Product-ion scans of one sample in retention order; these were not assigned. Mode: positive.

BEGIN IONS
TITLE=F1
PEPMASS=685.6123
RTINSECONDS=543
165.163 1
439.377 2
440.382 4
467.407 3
468.411 7
496.445 1
625.356 1
668.537 1
685.611 100
END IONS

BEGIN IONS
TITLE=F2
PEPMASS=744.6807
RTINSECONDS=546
354.410 100
603.532 13
744.686 45
END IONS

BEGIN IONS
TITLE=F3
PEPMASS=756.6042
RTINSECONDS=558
184.073 2
337.241 13
355.254 6
573.485 2
696.586 35
756.610 100
END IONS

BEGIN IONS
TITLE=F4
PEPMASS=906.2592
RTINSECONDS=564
221.084 3
281.051 3
295.103 1
299.061 1
341.018 4
355.070 12
359.027 1
415.037 1
429.089 18
503.108 2
603.535 1
889.236 1
906.260 100
END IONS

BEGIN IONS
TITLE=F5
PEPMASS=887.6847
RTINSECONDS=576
339.294 23
473.327 11
548.478 11
550.476 23
576.504 63
588.473 30
602.515 30
603.521 18
604.532 51
604.559 27
605.513 24
617.505 18
631.523 12
743.618 59
827.650 32
827.727 100
869.663 14
869.687 14
869.712 35
869.741 14
END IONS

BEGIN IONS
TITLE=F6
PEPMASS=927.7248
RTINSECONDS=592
459.341 1
557.389 1
587.428 1
603.534 6
619.526 2
631.568 1
645.548 2
656.499 4
697.534 1
725.571 3
739.591 2
740.592 9
741.600 3
753.596 1
755.576 2
768.627 3
769.596 12
785.594 6
797.622 2
813.629 2
881.720 12
927.728 100
END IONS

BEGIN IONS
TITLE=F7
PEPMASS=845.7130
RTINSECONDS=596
263.236 4
311.258 5
519.442 5
520.444 7
545.455 28
546.458 53
547.472 55
548.475 95
573.488 47
574.491 100
575.500 19
576.505 34
601.517 15
602.522 46
604.535 7
810.705 5
828.715 30
END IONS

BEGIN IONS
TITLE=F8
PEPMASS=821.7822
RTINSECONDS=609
521.457 43
522.461 73
523.472 8
524.476 14
547.473 21
548.476 42
549.488 54
550.491 100
575.503 21
576.507 50
577.519 15
578.522 37
603.535 6
604.539 17
804.715 7
END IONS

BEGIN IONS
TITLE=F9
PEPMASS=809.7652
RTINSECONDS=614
299.259 4
509.460 31
510.463 52
521.457 10
522.464 21
523.475 18
524.477 27
535.473 41
536.478 100
537.489 50
538.493 81
549.490 41
550.493 86
551.502 10
552.509 20
563.505 26
564.508 56
565.521 6
566.524 9
577.525 6
578.523 16
792.721 7
END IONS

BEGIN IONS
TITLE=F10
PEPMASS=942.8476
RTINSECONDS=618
88.113 28
561.491 3
575.504 1
589.516 1
603.534 2
942.847 100
END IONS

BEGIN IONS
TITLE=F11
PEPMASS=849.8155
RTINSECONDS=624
313.274 4
549.489 63
550.492 100
551.504 11
552.508 19
575.504 38
576.508 77
577.520 48
578.523 92
603.535 13
604.539 33
832.748 7
END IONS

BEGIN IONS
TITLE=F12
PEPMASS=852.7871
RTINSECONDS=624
313.273 3
314.277 1
549.486 11
550.490 18
551.498 9
552.500 13
553.503 6
554.517 2
575.497 6
576.504 13
577.514 14
578.519 23
579.521 10
580.529 11
581.534 5
603.529 2
604.535 6
605.533 2
606.544 4
607.547 2
835.770 2
852.782 100
END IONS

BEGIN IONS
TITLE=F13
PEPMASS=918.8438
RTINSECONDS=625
612.887 7
613.892 87
614.896 100
615.898 8
END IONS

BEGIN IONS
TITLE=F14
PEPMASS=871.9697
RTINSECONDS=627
307.261 5
313.271 5
339.288 10
515.477 6
527.486 5
545.484 5
549.487 14
573.487 59
575.499 21
577.519 8
589.518 84
590.516 8
591.536 5
601.516 28
603.533 100
604.540 10
627.537 7
628.536 6
629.552 26
853.761 21
855.739 7
857.758 25
END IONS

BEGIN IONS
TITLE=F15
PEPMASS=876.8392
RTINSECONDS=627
339.289 4
340.293 5
550.490 7
551.494 7
575.503 26
576.507 81
577.511 100
578.522 58
579.525 62
601.519 7
602.522 27
603.528 44
604.538 37
605.542 49
859.765 18
END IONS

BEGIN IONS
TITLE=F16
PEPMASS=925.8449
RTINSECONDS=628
271.242 7
289.253 6
313.273 13
314.277 6
339.289 6
575.503 7
576.508 10
577.518 19
578.521 35
601.518 60
602.522 100
603.533 13
604.537 16
625.518 10
626.521 22
627.534 14
628.538 11
651.536 9
652.537 20
655.564 9
656.566 17
908.779 41
END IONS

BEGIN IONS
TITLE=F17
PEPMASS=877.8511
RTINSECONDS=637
552.508 4
576.509 7
577.520 76
578.523 100
603.537 38
604.540 68
605.552 4
606.555 8
860.781 7
END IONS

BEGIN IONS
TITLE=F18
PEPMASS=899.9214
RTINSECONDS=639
313.272 5
339.286 10
511.498 5
529.491 6
555.514 9
575.502 13
576.503 25
577.520 24
600.511 19
601.522 26
602.524 16
603.536 100
604.536 7
617.543 13
627.538 7
628.540 13
629.555 24
630.553 11
867.779 13
882.768 10
885.797 65
896.911 10
END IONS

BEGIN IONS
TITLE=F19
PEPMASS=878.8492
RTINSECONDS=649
551.503 7
577.519 99
579.534 100
605.551 89
607.564 4
END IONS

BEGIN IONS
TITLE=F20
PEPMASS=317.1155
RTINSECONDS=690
98.976 3
121.030 5
149.023 12
157.083 1
159.078 1
159.089 1
172.948 2
174.015 1
198.997 1
215.976 2
231.973 5
256.931 1
256.965 15
257.255 1
258.993 1
274.973 3
292.987 1
299.165 2
299.196 1
299.271 3
300.261 1
317.116 100
END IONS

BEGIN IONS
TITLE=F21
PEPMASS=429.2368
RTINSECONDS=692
102.129 15
165.093 19
187.130 26
223.059 7
296.295 25
310.285 85
341.019 53
371.169 100
END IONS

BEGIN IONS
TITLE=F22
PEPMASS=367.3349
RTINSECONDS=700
88.113 100
89.116 35
135.115 4
301.140 7
322.309 4
367.337 74
END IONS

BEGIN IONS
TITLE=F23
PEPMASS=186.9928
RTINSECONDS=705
60.082 6
79.053 6
83.090 5
85.948 5
88.022 8
104.992 100
127.057 9
127.077 7
127.955 55
128.955 4
145.097 10
145.969 15
169.966 58
172.099 9
186.995 33
END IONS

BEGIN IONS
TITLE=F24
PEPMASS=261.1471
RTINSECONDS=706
80.951 6
98.976 100
99.980 26
116.989 9
140.000 25
140.979 5
141.005 27
156.985 7
158.996 20
159.033 24
160.000 28
160.035 34
166.131 5
177.041 7
179.029 6
200.931 9
201.025 6
201.061 8
201.086 11
202.018 6
220.098 7
242.973 34
END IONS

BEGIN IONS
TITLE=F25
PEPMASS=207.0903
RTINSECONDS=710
65.925 11
80.949 16
105.027 8
124.939 55
145.066 14
150.030 19
151.028 19
152.944 5
165.964 100
END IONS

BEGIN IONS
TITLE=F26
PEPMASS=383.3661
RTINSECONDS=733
189.163 4
287.272 4
301.140 94
301.213 4
301.288 15
313.289 9
383.367 100
END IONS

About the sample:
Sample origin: Homo sapiens
Genotype: GCKR wild type overexpression
Material: cells
Dose: 200 uM
Method: QTOF positive mode
Medium: delipidated serum DMEM
Strain: Huh7 Lok cell line
Treatment: oleic acid
Time: 24 h
Project: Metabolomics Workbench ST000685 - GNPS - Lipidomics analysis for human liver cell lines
